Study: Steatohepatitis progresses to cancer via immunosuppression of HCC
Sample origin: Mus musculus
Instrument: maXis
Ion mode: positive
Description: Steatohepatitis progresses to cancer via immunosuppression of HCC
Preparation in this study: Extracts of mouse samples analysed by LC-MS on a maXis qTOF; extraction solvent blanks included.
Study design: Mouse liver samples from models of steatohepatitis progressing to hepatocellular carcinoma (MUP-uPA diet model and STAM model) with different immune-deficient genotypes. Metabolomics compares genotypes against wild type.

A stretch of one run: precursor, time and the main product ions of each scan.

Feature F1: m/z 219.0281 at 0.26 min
m/z,Relative (%)
119.016,11.2
129.003,78.4
131.002,10.3
141.006,10.9
143.019,19.3
147.014,100.0
148.014,15.2
155.015,13.5
159.014,43.0
161.029,43.8
165.022,15.5
173.026,9.4
177.026,78.5
189.026,10.7

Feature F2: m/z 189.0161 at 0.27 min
m/z,Relative (%)
84.083,11.4
124.023,10.1
129.003,9.5
142.035,22.6
156.032,12.7
160.044,9.1
161.037,8.4
162.028,8.8
162.046,11.6
165.999,8.2
170.076,9.5
171.148,12.3
184.010,10.8
189.016,100.0

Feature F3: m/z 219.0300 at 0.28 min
m/z,Relative (%)
86.095,10.8
129.004,20.2
130.002,13.0
147.013,34.0
148.016,17.3
159.016,17.3
161.030,9.5
173.036,12.3
177.021,29.8
200.096,13.9
201.090,14.1
201.124,12.0
202.107,10.3
219.033,100.0

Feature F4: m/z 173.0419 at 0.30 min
m/z,Relative (%)
114.055,2.6
116.069,13.6
125.988,2.1
126.088,2.5
128.019,2.5
128.069,10.1
128.104,2.5
129.102,2.4
130.086,2.7
146.033,2.1
147.115,2.1
156.067,2.1
158.093,2.5
173.042,100.0

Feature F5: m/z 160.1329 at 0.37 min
m/z,Relative (%)
84.074,2.2
85.014,2.1
85.026,2.4
86.096,2.2
113.008,3.1
114.056,6.8
114.132,2.5
114.947,2.2
115.032,2.2
131.019,2.2
132.020,2.2
142.131,2.4
147.112,2.8
160.135,100.0

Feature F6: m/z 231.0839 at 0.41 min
m/z,Relative (%)
88.085,7.5
114.066,31.4
117.975,6.5
125.069,9.5
126.094,9.9
128.076,8.7
154.091,6.3
158.082,6.3
162.973,16.4
190.964,11.4
200.065,8.7
208.972,7.1
209.008,6.7
231.084,100.0

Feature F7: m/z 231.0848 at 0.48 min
m/z,Relative (%)
84.040,6.9
84.082,5.5
112.077,5.3
114.065,10.9
121.073,5.1
146.964,6.7
164.030,8.0
170.075,9.5
184.970,7.3
194.082,6.0
196.064,5.8
198.135,6.2
202.979,7.5
231.083,100.0

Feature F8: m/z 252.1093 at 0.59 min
m/z,Relative (%)
76.041,12.2
130.088,9.1
131.048,12.8
136.061,100.0
137.044,11.9
137.057,13.1
147.041,9.7
164.072,10.9
178.078,10.0
193.097,10.0
216.070,12.5
223.109,10.3
247.012,15.6
252.111,71.6

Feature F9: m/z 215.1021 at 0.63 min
m/z,Relative (%)
113.963,6.9
131.066,11.6
150.967,9.1
152.072,9.1
161.072,26.6
167.023,8.4
172.115,7.2
173.985,13.1
174.968,9.1
179.082,15.6
198.024,7.8
201.921,9.1
207.062,10.0
215.101,100.0

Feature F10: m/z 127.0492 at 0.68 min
m/z,Relative (%)
82.030,6.4
84.958,56.5
102.967,10.5
110.022,5.3
116.986,6.6
124.036,9.7
127.049,100.0

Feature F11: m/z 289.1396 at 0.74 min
m/z,Relative (%)
75.063,10.8
84.080,19.7
105.067,11.2
124.036,12.3
163.083,22.3
199.109,16.7
201.121,11.5
207.115,11.5
213.167,15.6
217.086,11.9
253.116,12.3
260.965,12.3
271.128,13.0
289.136,100.0

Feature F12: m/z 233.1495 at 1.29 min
m/z,Relative (%)
98.975,87.9
100.967,93.9
113.063,100.0
124.012,69.7
133.110,75.8
140.064,75.8
145.065,72.7
149.087,75.8
165.046,97.0
167.907,78.8
180.999,97.0
204.093,75.8
214.990,69.7
221.969,69.7

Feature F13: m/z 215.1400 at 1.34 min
m/z,Relative (%)
122.057,11.2
135.970,11.9
149.960,15.7
150.965,9.1
162.001,9.8
168.118,9.8
173.987,9.1
178.905,10.8
183.059,11.9
184.093,14.0
191.969,15.0
197.085,12.2
209.983,12.6
215.137,100.0

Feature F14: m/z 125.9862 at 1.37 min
m/z,Relative (%)
84.959,100.0
97.007,7.0
102.965,18.8
123.068,7.8
125.988,11.0

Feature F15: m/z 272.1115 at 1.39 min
m/z,Relative (%)
125.073,8.8
128.023,5.3
134.060,5.1
166.074,8.4
174.134,5.3
185.143,8.4
200.041,7.6
211.065,9.8
226.142,5.1
244.105,5.3
254.118,6.5
254.142,5.5
270.129,7.8
272.112,100.0

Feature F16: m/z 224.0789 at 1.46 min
m/z,Relative (%)
84.050,8.7
110.017,8.3
135.026,6.8
158.095,7.1
159.966,9.9
173.061,7.6
176.107,8.0
177.049,13.9
178.072,78.3
179.062,9.2
179.083,10.4
188.126,8.0
211.263,9.7
224.078,100.0

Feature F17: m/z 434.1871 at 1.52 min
m/z,Relative (%)
127.085,4.3
189.121,6.2
201.067,3.7
250.130,4.8
272.125,5.1
278.181,3.9
280.043,3.7
289.162,4.9
323.149,5.7
350.080,3.8
416.175,4.7
431.661,3.8
432.140,3.8
434.192,100.0

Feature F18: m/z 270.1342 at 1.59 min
m/z,Relative (%)
84.080,18.1
120.081,12.5
124.077,12.2
130.091,21.4
140.070,17.8
161.094,15.5
166.093,14.1
178.133,12.8
213.122,15.8
224.100,21.7
228.071,13.2
240.763,12.8
253.156,18.4
270.138,100.0

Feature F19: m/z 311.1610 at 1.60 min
m/z,Relative (%)
84.082,13.2
126.090,9.9
136.074,13.7
140.071,20.2
178.107,8.8
196.136,8.2
213.120,19.3
230.075,8.2
247.242,9.0
288.685,8.4
292.090,9.9
294.139,10.7
309.116,12.8
311.161,100.0

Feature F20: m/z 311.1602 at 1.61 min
m/z,Relative (%)
84.081,7.8
116.072,9.2
135.114,8.9
140.070,8.2
165.060,11.1
224.129,17.9
264.102,8.3
264.179,6.9
283.141,7.1
293.117,7.6
294.136,15.3
295.132,10.2
309.163,16.3
311.157,100.0

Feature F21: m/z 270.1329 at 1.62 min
m/z,Relative (%)
95.058,14.3
116.069,14.6
128.109,14.6
132.073,21.1
140.068,23.1
171.020,12.9
172.838,13.3
210.093,18.0
224.126,27.9
225.138,18.4
253.133,12.9
262.086,15.0
265.124,15.0
270.132,100.0

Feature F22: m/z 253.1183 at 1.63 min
m/z,Relative (%)
84.082,16.1
86.096,20.2
120.077,18.0
129.105,14.6
148.116,29.2
149.115,14.6
165.016,16.9
166.086,56.9
173.113,16.1
175.122,17.2
206.118,18.3
207.116,18.0
234.125,24.7
253.116,100.0

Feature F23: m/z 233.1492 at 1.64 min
m/z,Relative (%)
83.047,15.5
86.093,23.4
120.083,10.0
126.056,9.1
146.083,9.7
156.026,10.3
164.080,11.9
170.063,9.7
187.145,16.4
201.142,9.1
209.118,12.5
215.100,9.4
221.061,13.7
233.147,100.0

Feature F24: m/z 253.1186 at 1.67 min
m/z,Relative (%)
84.079,54.3
118.067,48.9
120.081,69.2
129.111,47.9
144.064,51.1
148.111,90.5
164.108,60.6
166.085,83.0
207.108,62.8
234.125,100.0
235.123,48.9
236.089,58.5
237.128,48.9
239.095,50.0

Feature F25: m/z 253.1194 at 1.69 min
m/z,Relative (%)
120.080,44.6
136.063,18.3
148.111,34.6
162.083,15.7
163.128,15.1
166.085,35.6
175.124,20.5
207.108,22.8
210.116,14.4
221.099,18.6
234.040,14.4
234.126,33.3
235.103,16.0
253.120,100.0

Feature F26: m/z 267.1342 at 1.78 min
m/z,Relative (%)
86.095,17.9
110.074,18.2
125.047,22.8
129.106,26.9
137.059,15.7
140.071,25.0
166.086,24.7
211.144,17.0
224.131,37.4
244.026,17.9
249.121,40.1
250.117,20.1
250.145,18.5
267.132,100.0

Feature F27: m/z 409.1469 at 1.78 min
m/z,Relative (%)
91.041,9.8
149.043,17.0
166.072,100.0
167.076,20.7
169.048,17.2
188.067,15.6
201.129,8.7
244.082,15.9
390.166,10.4
393.143,8.8
407.151,9.8
407.185,20.6
407.254,10.1
409.146,72.9

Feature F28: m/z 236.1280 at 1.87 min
m/z,Relative (%)
86.097,7.6
118.063,8.7
119.072,27.7
166.079,7.0
178.086,7.0
189.108,6.8
190.124,100.0
191.123,11.4
194.125,6.8
195.111,7.0
204.099,8.7
217.776,6.8
228.118,8.3
236.125,69.8

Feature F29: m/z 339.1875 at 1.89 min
m/z,Relative (%)
84.081,69.2
127.086,49.1
129.071,70.0
129.098,74.2
147.076,100.0
159.118,65.0
182.078,72.5
195.111,61.6
230.135,93.3
235.111,58.3
239.100,74.2
278.150,73.3
320.171,51.7
337.170,72.5

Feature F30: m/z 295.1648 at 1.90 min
m/z,Relative (%)
86.096,90.9
114.065,29.1
120.080,25.5
130.085,15.4
132.080,16.7
136.072,20.6
160.076,16.0
166.087,34.6
183.113,18.3
191.117,52.3
203.122,20.3
223.111,24.2
293.152,43.1
295.167,100.0

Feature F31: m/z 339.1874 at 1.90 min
m/z,Relative (%)
84.083,45.5
118.086,100.0
120.081,55.3
129.098,52.0
130.088,64.2
159.115,48.8
177.102,44.7
213.122,60.1
230.134,51.2
270.139,44.7
330.169,77.2
337.134,66.7
337.172,53.6
339.191,63.4

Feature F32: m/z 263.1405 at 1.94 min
m/z,Relative (%)
84.077,12.4
86.097,25.1
130.085,9.3
172.083,13.8
196.100,11.5
203.100,13.0
206.161,9.9
221.107,12.7
239.127,13.5
246.111,11.3
250.264,10.7
253.099,11.5
256.125,16.6
263.139,100.0

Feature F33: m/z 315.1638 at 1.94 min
m/z,Relative (%)
84.081,26.7
86.095,35.7
114.065,100.0
116.062,17.7
156.074,22.8
157.095,30.2
164.076,17.7
166.059,21.2
215.142,39.9
229.156,19.9
267.122,22.5
313.137,18.7
313.172,25.4
315.162,71.4

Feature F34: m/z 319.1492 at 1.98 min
m/z,Relative (%)
140.073,12.2
151.061,12.2
202.076,13.6
211.086,12.4
231.079,16.9
234.130,12.7
277.129,49.3
300.098,16.7
300.136,13.4
301.132,12.0
302.133,14.8
317.111,17.1
317.176,21.4
319.149,100.0

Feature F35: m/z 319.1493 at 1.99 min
m/z,Relative (%)
84.081,24.6
119.089,18.1
127.035,19.2
176.068,22.1
176.124,23.2
215.102,18.1
228.174,18.1
231.075,20.3
257.102,19.6
277.130,100.0
302.121,26.5
303.097,31.9
316.685,19.6
317.144,26.5

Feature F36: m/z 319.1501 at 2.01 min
m/z,Relative (%)
84.078,9.0
120.074,11.1
132.083,12.4
141.099,9.0
258.156,9.1
259.121,9.5
267.120,9.5
277.129,62.4
285.115,8.8
301.113,10.4
302.121,11.3
303.085,11.8
304.171,9.1
319.149,100.0

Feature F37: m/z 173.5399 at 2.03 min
m/z,Relative (%)
113.962,21.5
126.042,17.2
127.086,14.8
148.039,59.0
152.003,27.0
159.036,13.3
160.043,15.6
161.012,78.1
161.044,27.3
161.840,19.5
162.031,100.0
162.053,19.1
164.097,13.3
170.017,71.1

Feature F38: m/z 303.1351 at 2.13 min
m/z,Relative (%)
84.043,57.0
84.079,90.3
86.096,52.7
101.069,53.8
132.100,68.8
150.090,50.5
157.134,100.0
185.125,49.5
186.127,53.8
195.092,91.4
232.072,57.0
242.160,67.7
285.122,59.1
301.122,100.0

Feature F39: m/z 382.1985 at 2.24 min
m/z,Relative (%)
116.070,19.6
129.101,24.3
172.117,18.9
173.133,29.3
174.132,20.7
201.126,18.2
231.122,22.9
264.084,18.9
337.145,18.2
380.075,18.6
380.100,22.5
380.155,30.7
380.181,40.4
382.200,100.0

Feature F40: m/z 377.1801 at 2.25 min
m/z,Relative (%)
86.094,46.7
124.042,46.7
158.082,49.5
185.087,61.9
229.085,65.7
266.092,52.4
270.111,56.2
295.105,61.9
311.075,48.6
333.158,78.1
359.120,61.9
359.213,46.7
375.165,68.6
375.223,100.0

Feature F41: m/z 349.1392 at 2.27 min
m/z,Relative (%)
84.083,17.1
184.077,18.5
207.116,21.3
231.115,32.2
236.113,23.8
254.081,24.8
271.104,17.8
314.163,24.5
324.165,19.2
331.131,100.0
332.133,33.2
341.114,19.6
347.122,85.6
347.186,42.0

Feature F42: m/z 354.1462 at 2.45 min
m/z,Relative (%)
136.076,25.5
150.056,35.8
163.075,34.8
171.088,24.5
187.108,38.2
225.065,22.5
225.086,23.5
244.117,26.0
252.080,23.0
253.120,30.9
292.145,23.5
352.184,59.3
352.224,34.8
354.147,100.0

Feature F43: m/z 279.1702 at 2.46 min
m/z,Relative (%)
84.081,4.4
86.095,100.0
113.053,3.9
114.092,5.3
120.082,11.9
131.117,3.9
132.102,4.4
166.082,7.5
191.074,4.5
201.056,4.6
207.972,3.8
219.051,4.6
266.121,4.2
279.169,88.9

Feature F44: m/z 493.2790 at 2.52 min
m/z,Relative (%)
129.136,6.7
187.111,5.2
199.182,5.6
223.075,4.8
265.086,18.9
268.136,6.4
317.155,5.3
464.261,7.7
490.222,5.1
490.268,6.3
491.157,5.4
491.215,5.7
491.245,8.2
493.278,100.0

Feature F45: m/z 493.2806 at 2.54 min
m/z,Relative (%)
114.067,9.1
155.118,14.3
165.071,9.1
189.089,11.4
251.125,13.0
263.090,9.7
265.082,8.6
279.142,15.9
303.128,9.0
312.230,9.1
332.109,9.0
491.227,18.1
491.270,11.9
493.284,100.0

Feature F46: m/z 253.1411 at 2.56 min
m/z,Relative (%)
120.081,11.0
147.937,5.2
152.061,4.0
171.002,3.9
174.017,3.9
183.012,4.0
187.064,3.9
215.117,4.9
229.115,4.2
233.087,4.6
234.149,4.7
240.047,4.7
241.044,4.9
253.141,100.0

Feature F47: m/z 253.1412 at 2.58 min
m/z,Relative (%)
120.080,9.9
142.032,4.8
144.152,5.1
190.030,5.4
191.072,4.3
193.136,5.4
209.086,4.6
211.120,4.8
220.139,7.1
231.127,5.9
234.115,7.1
240.075,4.9
243.033,4.3
253.140,100.0

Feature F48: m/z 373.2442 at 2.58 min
m/z,Relative (%)
86.095,36.4
132.100,47.4
189.121,46.6
196.145,42.5
197.131,43.7
241.038,36.4
242.148,30.0
243.136,24.3
355.234,37.3
356.216,24.3
371.077,34.4
371.216,29.2
371.663,23.5
373.249,100.0

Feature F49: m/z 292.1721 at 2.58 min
m/z,Relative (%)
86.094,29.0
99.076,10.6
114.102,11.8
116.073,14.2
123.046,15.4
131.130,36.5
160.094,13.3
177.089,10.6
223.029,13.0
238.148,11.5
243.045,11.8
249.076,10.6
290.188,15.7
292.171,100.0

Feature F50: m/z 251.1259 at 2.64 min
m/z,Relative (%)
84.082,13.1
93.077,9.7
115.077,8.6
120.079,11.7
131.082,6.3
150.970,8.6
196.045,7.2
209.040,18.3
217.120,8.3
226.107,8.1
228.135,7.2
234.148,10.6
241.049,8.3
251.124,100.0

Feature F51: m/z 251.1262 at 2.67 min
m/z,Relative (%)
86.097,9.9
88.116,10.7
159.044,9.9
161.077,8.8
173.085,7.7
177.121,10.7
183.147,8.8
185.037,10.7
196.114,8.5
208.087,8.8
216.079,8.5
219.144,8.8
229.125,7.9
251.127,100.0

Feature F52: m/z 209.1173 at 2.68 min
m/z,Relative (%)
116.067,17.4
120.081,27.4
125.061,14.9
131.089,25.4
133.102,14.9
149.095,22.9
151.110,15.9
163.113,24.4
166.132,22.4
191.106,25.4
192.066,15.4
193.072,19.9
199.060,16.9
209.117,100.0

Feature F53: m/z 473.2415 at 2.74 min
m/z,Relative (%)
86.095,30.3
235.108,17.0
255.097,18.9
257.081,20.8
259.084,16.8
261.107,17.3
304.180,16.2
325.189,19.5
326.123,15.4
343.202,32.7
367.206,16.8
470.190,16.8
471.216,29.5
473.240,100.0

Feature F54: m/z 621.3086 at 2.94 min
m/z,Relative (%)
110.075,17.2
133.104,13.9
136.075,25.7
159.090,17.7
187.104,16.9
199.191,17.7
227.175,18.3
262.103,15.1
295.162,16.9
412.216,15.1
537.222,15.1
612.311,21.0
618.290,20.7
621.316,100.0

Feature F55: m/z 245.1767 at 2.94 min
m/z,Relative (%)
86.094,15.2
121.103,19.4
125.062,22.1
156.097,14.8
163.149,43.3
167.105,16.7
191.143,19.0
191.931,14.5
192.144,17.9
209.154,79.4
210.163,15.2
227.162,100.0
228.164,17.5
245.178,82.1

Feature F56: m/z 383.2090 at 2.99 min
m/z,Relative (%)
102.057,50.4
116.071,66.4
120.079,46.9
193.121,39.8
273.179,53.1
347.186,61.1
348.205,38.9
363.182,40.7
364.148,46.9
364.217,54.0
365.201,100.0
375.193,44.2
381.209,58.4
383.211,60.2

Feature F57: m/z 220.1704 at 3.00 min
m/z,Relative (%)
118.042,11.9
119.087,17.1
120.013,13.0
122.066,12.3
127.056,11.2
170.854,14.1
176.022,12.3
183.030,12.6
188.044,23.8
193.071,11.9
203.914,13.4
210.054,12.3
210.102,14.1
220.172,100.0

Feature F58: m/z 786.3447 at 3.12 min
m/z,Relative (%)
136.073,28.9
146.061,23.9
188.069,30.9
191.078,13.3
205.098,15.6
273.124,31.1
290.151,15.1
306.147,34.9
402.168,12.8
582.257,28.7
782.896,18.1
783.392,14.1
784.310,13.3
786.349,100.0

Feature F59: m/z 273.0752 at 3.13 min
m/z,Relative (%)
95.050,10.7
107.051,8.0
123.047,15.5
132.101,8.0
154.014,8.0
154.159,10.2
179.036,19.9
183.141,9.0
196.137,8.0
208.177,8.0
231.121,8.3
257.066,8.0
271.151,8.3
273.074,100.0

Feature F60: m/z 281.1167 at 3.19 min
m/z,Relative (%)
99.082,10.2
133.070,11.1
149.026,13.3
161.059,14.5
179.084,16.1
198.044,9.3
205.079,8.3
217.100,9.9
223.128,9.9
256.135,11.4
260.764,10.8
261.112,9.3
272.162,10.8
281.120,100.0

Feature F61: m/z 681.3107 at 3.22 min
m/z,Relative (%)
148.074,22.4
201.106,19.9
213.099,18.9
253.100,19.6
287.136,27.8
305.147,44.5
326.134,20.6
327.126,34.2
496.244,98.6
497.247,48.4
523.732,18.5
540.237,100.0
591.280,41.3
635.269,44.1

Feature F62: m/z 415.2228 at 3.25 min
m/z,Relative (%)
120.083,8.6
129.103,9.1
137.057,20.4
149.055,10.1
220.136,32.4
237.161,22.7
250.141,35.6
257.097,9.0
267.173,19.7
367.126,6.8
373.679,8.9
413.191,17.2
413.250,19.3
415.219,100.0

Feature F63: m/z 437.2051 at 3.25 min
m/z,Relative (%)
107.049,3.1
128.113,2.9
166.086,5.2
208.225,3.3
250.152,3.9
268.166,3.2
285.092,2.9
286.129,3.3
326.690,2.9
384.181,2.9
418.141,2.9
433.177,3.7
435.190,5.0
437.204,100.0

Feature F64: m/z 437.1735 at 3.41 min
m/z,Relative (%)
196.228,6.4
246.108,7.4
265.127,6.9
319.203,7.2
336.073,6.9
349.072,15.8
366.100,9.8
378.095,100.0
379.105,20.8
403.283,8.7
420.144,49.3
420.222,7.4
435.221,12.1
435.276,8.2

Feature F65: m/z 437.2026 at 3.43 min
m/z,Relative (%)
86.096,4.9
116.071,2.9
243.090,2.5
291.062,4.9
306.058,3.6
318.057,3.1
348.085,2.9
367.110,2.7
378.094,11.6
420.142,9.3
421.226,3.0
435.169,3.1
435.256,5.2
437.205,100.0

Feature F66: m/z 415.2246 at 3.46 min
m/z,Relative (%)
116.067,12.5
137.058,54.5
147.117,12.5
149.059,14.2
179.064,12.8
220.135,15.3
237.159,52.3
250.143,34.9
267.168,21.0
297.085,15.5
413.129,89.4
413.243,22.1
413.298,28.9
415.223,100.0

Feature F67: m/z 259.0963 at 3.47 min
m/z,Relative (%)
98.059,10.8
113.059,17.4
128.067,11.5
130.067,10.1
130.090,12.2
139.037,68.3
143.096,12.2
175.047,10.5
181.099,14.6
188.046,12.9
240.202,11.8
243.104,20.6
246.135,17.4
259.094,100.0

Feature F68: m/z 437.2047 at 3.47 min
m/z,Relative (%)
129.070,8.7
166.080,10.1
171.056,11.3
229.085,8.5
236.107,9.9
251.182,12.5
273.171,9.3
286.239,8.1
312.139,8.1
378.061,9.9
378.092,12.7
420.153,9.7
435.166,12.5
437.204,100.0

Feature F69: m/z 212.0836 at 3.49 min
m/z,Relative (%)
116.068,3.2
147.065,3.4
148.077,6.5
153.088,4.1
154.048,3.6
155.059,4.0
165.151,15.6
179.154,3.4
180.067,3.3
189.040,3.6
201.097,6.9
203.082,5.5
205.015,7.4
212.083,100.0

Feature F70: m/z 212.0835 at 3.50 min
m/z,Relative (%)
117.958,2.6
133.050,3.2
149.057,3.1
160.073,2.6
174.060,3.3
183.076,2.9
183.104,4.2
187.007,7.8
197.133,3.6
201.094,5.1
203.069,4.0
204.031,6.2
205.021,4.1
212.083,100.0

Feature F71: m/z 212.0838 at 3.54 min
m/z,Relative (%)
81.069,4.5
110.075,4.9
116.071,5.3
147.053,5.4
166.132,7.8
168.065,6.5
174.158,5.8
176.106,4.9
188.149,8.3
192.090,6.9
195.126,5.8
204.037,9.6
205.014,7.8
212.082,100.0

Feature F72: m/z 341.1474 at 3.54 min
m/z,Relative (%)
125.053,13.0
129.069,19.9
183.089,15.2
189.126,20.2
217.067,21.3
227.174,13.7
270.106,15.5
280.052,15.9
281.143,15.2
303.124,14.8
307.202,14.8
331.153,15.5
339.166,23.5
341.150,100.0

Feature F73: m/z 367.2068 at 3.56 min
m/z,Relative (%)
120.080,10.6
130.085,9.8
147.115,14.6
206.084,12.8
259.131,9.8
260.161,10.1
286.188,10.1
321.658,11.4
331.183,12.2
347.191,10.1
365.165,27.1
365.186,33.8
365.241,10.1
367.208,100.0

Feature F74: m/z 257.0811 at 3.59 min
m/z,Relative (%)
95.046,8.7
105.061,7.2
107.048,8.2
107.104,6.8
119.087,6.8
119.108,7.4
123.040,13.1
133.103,8.9
139.038,10.4
163.039,23.0
165.082,7.4
225.051,7.8
247.106,7.2
257.084,100.0

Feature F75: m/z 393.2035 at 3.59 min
m/z,Relative (%)
132.085,61.7
159.090,20.5
175.119,18.7
213.124,29.5
271.093,56.4
288.143,36.5
313.109,82.8
314.115,19.6
322.176,16.7
355.113,100.0
356.124,23.1
373.125,57.9
387.205,17.2
391.169,21.1

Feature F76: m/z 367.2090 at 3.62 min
m/z,Relative (%)
99.080,8.3
149.060,10.1
156.098,11.0
168.071,8.1
212.085,7.0
240.088,6.8
259.136,7.9
311.100,7.5
311.162,7.2
329.170,7.2
339.223,11.0
351.148,11.4
365.197,24.4
367.211,100.0

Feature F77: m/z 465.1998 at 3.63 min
m/z,Relative (%)
110.070,9.9
150.059,23.8
151.063,9.6
152.054,11.3
156.078,23.2
166.082,8.7
231.042,8.0
259.093,7.7
285.157,10.4
287.137,8.8
344.170,34.6
450.174,11.0
463.228,12.5
465.197,100.0

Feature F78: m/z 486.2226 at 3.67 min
m/z,Relative (%)
138.095,18.2
156.074,19.1
168.061,29.3
182.081,34.4
194.082,18.8
245.106,20.7
268.100,30.6
345.145,100.0
346.151,24.8
349.137,98.7
350.162,22.3
477.870,18.2
484.298,80.6
486.221,68.8

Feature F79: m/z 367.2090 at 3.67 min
m/z,Relative (%)
152.044,8.6
154.090,11.2
182.116,23.5
199.135,10.3
205.102,12.6
242.083,9.3
247.124,11.9
303.208,13.5
304.138,10.0
349.203,10.7
351.085,10.5
365.197,21.0
365.236,14.0
367.207,100.0

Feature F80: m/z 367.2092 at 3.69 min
m/z,Relative (%)
221.791,8.3
222.073,6.6
239.080,7.3
255.165,7.3
280.073,7.8
288.069,6.6
321.202,7.8
323.096,7.4
346.205,11.1
347.203,9.1
361.153,7.8
365.193,12.2
365.250,7.3
367.207,100.0

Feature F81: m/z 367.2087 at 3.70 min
m/z,Relative (%)
86.098,5.4
107.056,5.7
131.117,5.7
169.067,5.7
175.077,6.2
182.115,6.7
245.124,6.9
253.093,5.9
295.225,5.9
324.229,6.4
347.187,11.6
365.138,11.1
365.193,18.8
367.206,100.0

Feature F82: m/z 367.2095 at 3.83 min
m/z,Relative (%)
120.089,5.3
151.093,5.3
151.122,4.8
170.059,7.5
170.087,5.1
179.073,4.8
267.126,7.3
287.117,5.6
294.092,5.1
353.662,5.6
365.123,7.9
365.177,6.7
365.209,11.1
367.209,100.0

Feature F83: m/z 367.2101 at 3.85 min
m/z,Relative (%)
119.086,6.7
125.094,7.8
189.101,8.6
207.137,7.1
237.117,7.1
245.961,8.4
255.174,8.2
277.139,7.1
283.133,8.2
329.114,8.4
336.097,7.3
349.177,12.4
365.196,19.7
367.205,100.0

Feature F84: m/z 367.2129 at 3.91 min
m/z,Relative (%)
122.094,13.0
126.023,22.3
157.097,22.6
165.072,13.7
185.089,18.5
245.118,20.5
269.194,14.4
273.147,15.1
291.115,16.4
292.131,14.4
348.167,15.8
365.198,42.1
365.236,17.5
367.210,100.0

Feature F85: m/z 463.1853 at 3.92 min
m/z,Relative (%)
156.108,5.8
185.134,6.7
187.100,6.3
193.084,6.7
201.167,6.1
272.061,6.4
285.129,5.8
285.176,5.8
403.208,6.1
445.272,6.7
449.145,6.0
458.287,7.0
461.246,5.7
463.181,100.0

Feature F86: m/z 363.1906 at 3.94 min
m/z,Relative (%)
86.097,6.7
150.056,14.9
164.071,13.7
166.088,13.1
170.061,9.0
238.108,100.0
239.110,16.9
291.166,8.6
301.147,13.2
319.161,15.3
343.153,7.2
343.174,9.0
361.120,7.3
361.206,9.2

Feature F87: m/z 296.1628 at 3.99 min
m/z,Relative (%)
124.077,44.4
125.082,58.5
126.089,71.9
196.093,33.3
208.097,34.1
211.122,37.8
212.123,60.0
221.136,30.4
223.124,41.5
264.061,28.1
266.156,38.5
284.148,45.9
287.163,32.6
296.162,100.0

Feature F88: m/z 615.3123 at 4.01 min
m/z,Relative (%)
189.076,8.6
202.085,14.2
321.158,11.9
326.126,8.5
355.170,8.8
365.147,33.6
366.157,11.0
490.230,38.8
491.236,12.8
492.245,14.7
594.319,10.2
612.317,13.3
613.297,61.5
615.310,100.0

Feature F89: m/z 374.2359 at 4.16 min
m/z,Relative (%)
95.086,25.2
135.116,39.9
147.116,24.4
199.143,26.5
203.140,21.4
233.224,18.9
279.236,20.2
339.248,17.7
354.251,24.4
355.282,22.3
356.193,16.8
372.179,22.7
372.257,46.2
374.238,100.0

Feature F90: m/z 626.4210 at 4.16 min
m/z,Relative (%)
180.103,11.1
185.128,11.8
217.163,9.5
249.128,9.5
298.208,13.3
300.037,9.8
327.040,9.3
353.990,10.3
602.566,10.6
608.415,10.6
624.298,9.8
624.354,9.5
624.396,15.1
626.430,100.0

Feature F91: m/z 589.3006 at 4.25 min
m/z,Relative (%)
206.112,15.8
343.165,45.9
344.173,16.9
346.191,21.0
348.208,16.2
375.213,13.6
392.194,16.2
406.214,11.5
464.214,28.4
465.222,26.2
466.217,14.5
466.240,18.8
587.303,15.0
589.306,100.0
